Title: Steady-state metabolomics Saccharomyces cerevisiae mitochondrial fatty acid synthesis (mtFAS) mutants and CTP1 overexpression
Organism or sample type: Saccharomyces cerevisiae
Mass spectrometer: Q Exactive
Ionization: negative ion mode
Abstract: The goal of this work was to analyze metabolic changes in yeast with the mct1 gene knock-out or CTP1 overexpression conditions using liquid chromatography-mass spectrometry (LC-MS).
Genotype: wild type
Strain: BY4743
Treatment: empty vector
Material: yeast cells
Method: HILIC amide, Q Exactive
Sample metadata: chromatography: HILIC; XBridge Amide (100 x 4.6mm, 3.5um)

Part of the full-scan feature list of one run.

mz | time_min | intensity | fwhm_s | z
96.960 | 1.08 | 1.4e8 | 1 | -
179.883 | 1.09 | 5.3e7 | 2 | -
116.929 | 1.09 | 2.5e7 | 17 | -
259.839 | 1.09 | 1.6e8 | 1 | -
134.895 | 1.09 | 3.4e7 | 1 | 1
196.886 | 1.09 | 2.4e7 | 1 | -
260.839 | 1.09 | 2.0e7 | 1 | 1
261.836 | 1.09 | 1.4e7 | 1 | -
194.928 | 1.09 | 1.0e7 | 1 | -
96.960 | 1.10 | 1.4e8 | 4 | 1
91.030 | 1.14 | 3.1e7 | 8 | 1
106.041 | 1.15 | 4.4e8 | 7 | -
120.057 | 1.15 | 3.8e7 | 23 | -
132.057 | 1.15 | 3.8e7 | 24 | 1
131.037 | 1.15 | 3.2e7 | 2 | -
121.052 | 1.15 | 3.0e7 | 2 | -
109.041 | 1.15 | 2.8e7 | 23 | -
105.046 | 1.15 | 1.8e7 | 24 | -
148.052 | 1.15 | 1.7e7 | 23 | -
124.052 | 1.15 | 1.6e7 | 12 | -
163.063 | 1.15 | 1.5e7 | 24 | -
136.052 | 1.15 | 1.3e7 | 7 | -
183.068 | 1.15 | 1.2e7 | 7 | -
175.063 | 1.15 | 1.2e7 | 24 | -
150.068 | 1.15 | 1.2e7 | 11 | -
83.025 | 1.17 | 3.3e7 | 7 | -
121.052 | 1.17 | 2.5e7 | 5 | -
96.960 | 1.19 | 9.5e7 | 9 | -
259.839 | 1.21 | 3.8e7 | 1 | -
134.895 | 1.21 | 1.4e7 | 1 | -
179.883 | 1.22 | 1.3e7 | 1 | -
89.015 | 1.27 | 1.1e7 | 23 | -
130.041 | 1.28 | 5.1e7 | 24 | -
107.037 | 1.28 | 4.4e7 | 2 | -
131.037 | 1.28 | 3.9e7 | 3 | 1
145.052 | 1.28 | 3.8e7 | 3 | 1
157.052 | 1.28 | 3.3e7 | 16 | -
171.068 | 1.28 | 3.2e7 | 24 | -
118.041 | 1.28 | 3.2e7 | 16 | 1
107.045 | 1.28 | 2.4e7 | 3 | -
159.068 | 1.28 | 2.4e7 | 24 | -
134.036 | 1.28 | 1.9e7 | 24 | -
133.052 | 1.28 | 1.9e7 | 23 | -
186.079 | 1.28 | 1.8e7 | 23 | 1
198.079 | 1.28 | 1.8e7 | 22 | 1
144.057 | 1.28 | 1.7e7 | 23 | -
147.068 | 1.28 | 1.7e7 | 24 | -
172.063 | 1.28 | 1.7e7 | 3 | 1
116.026 | 1.28 | 1.4e7 | 24 | -
92.026 | 1.28 | 1.3e7 | 5 | -
213.090 | 1.28 | 1.3e7 | 22 | 1
122.036 | 1.28 | 1.2e7 | 3 | -
146.036 | 1.28 | 1.2e7 | 3 | -
225.090 | 1.28 | 1.1e7 | 5 | -
146.073 | 1.28 | 1.1e7 | 25 | -
156.057 | 1.28 | 1.1e7 | 23 | 1
155.037 | 1.28 | 1.0e7 | 2 | -
173.083 | 1.28 | 1.1e7 | 24 | -
161.084 | 1.28 | 1.0e7 | 22 | -
200.094 | 1.28 | 1.0e7 | 23 | -
259.839 | 1.33 | 3.6e7 | 1 | -
134.895 | 1.33 | 2.1e7 | 1 | -
179.883 | 1.33 | 1.2e7 | 1 | -
83.025 | 1.35 | 4.4e7 | 2 | -
91.030 | 1.37 | 2.8e7 | 16 | -
83.025 | 1.37 | 2.4e7 | 1 | -
83.025 | 1.40 | 3.7e7 | 3 | -
239.068 | 1.44 | 1.3e7 | 4 | 1
259.839 | 1.44 | 1.0e7 | 3 | -
134.895 | 1.44 | 1.0e7 | 1 | -
96.960 | 1.45 | 6.0e7 | 2 | -
121.052 | 1.45 | 2.6e7 | 5 | -
473.283 | 1.45 | 7.4e7 | 5 | 1
293.179 | 1.45 | 2.2e7 | 6 | 1
266.151 | 1.46 | 1.6e7 | 6 | 1
265.148 | 1.48 | 1.3e8 | 6 | -
83.025 | 1.48 | 3.6e7 | 3 | -
83.025 | 1.50 | 3.0e7 | 2 | -
325.184 | 1.51 | 5.7e7 | 7 | 1
339.200 | 1.51 | 2.5e7 | 7 | 1
311.169 | 1.51 | 4.6e7 | 8 | 1
83.025 | 1.58 | 1.8e7 | 1 | -
157.901 | 1.60 | 3.9e7 | 2 | -
163.009 | 1.61 | 2.1e7 | 5 | -
250.145 | 1.63 | 1.4e7 | 6 | 1
83.025 | 1.66 | 4.3e7 | 1 | -
96.960 | 1.68 | 3.9e7 | 3 | -
96.960 | 1.69 | 4.7e7 | 2 | -
83.025 | 1.72 | 2.8e7 | 3 | -
120.057 | 1.72 | 2.4e7 | 4 | -
90.010 | 1.72 | 1.8e7 | 3 | -
130.041 | 1.72 | 3.7e7 | 9 | 1
157.901 | 1.72 | 3.4e7 | 2 | -
122.036 | 1.73 | 1.1e7 | 9 | -
147.068 | 1.73 | 1.2e7 | 13 | -
83.025 | 1.74 | 3.5e7 | 2 | -
109.041 | 1.74 | 1.7e7 | 8 | -
695.312 | 1.75 | 2.0e7 | 3 | 1
681.297 | 1.75 | 1.4e7 | 2 | 1
431.139 | 1.75 | 1.4e7 | 3 | 1
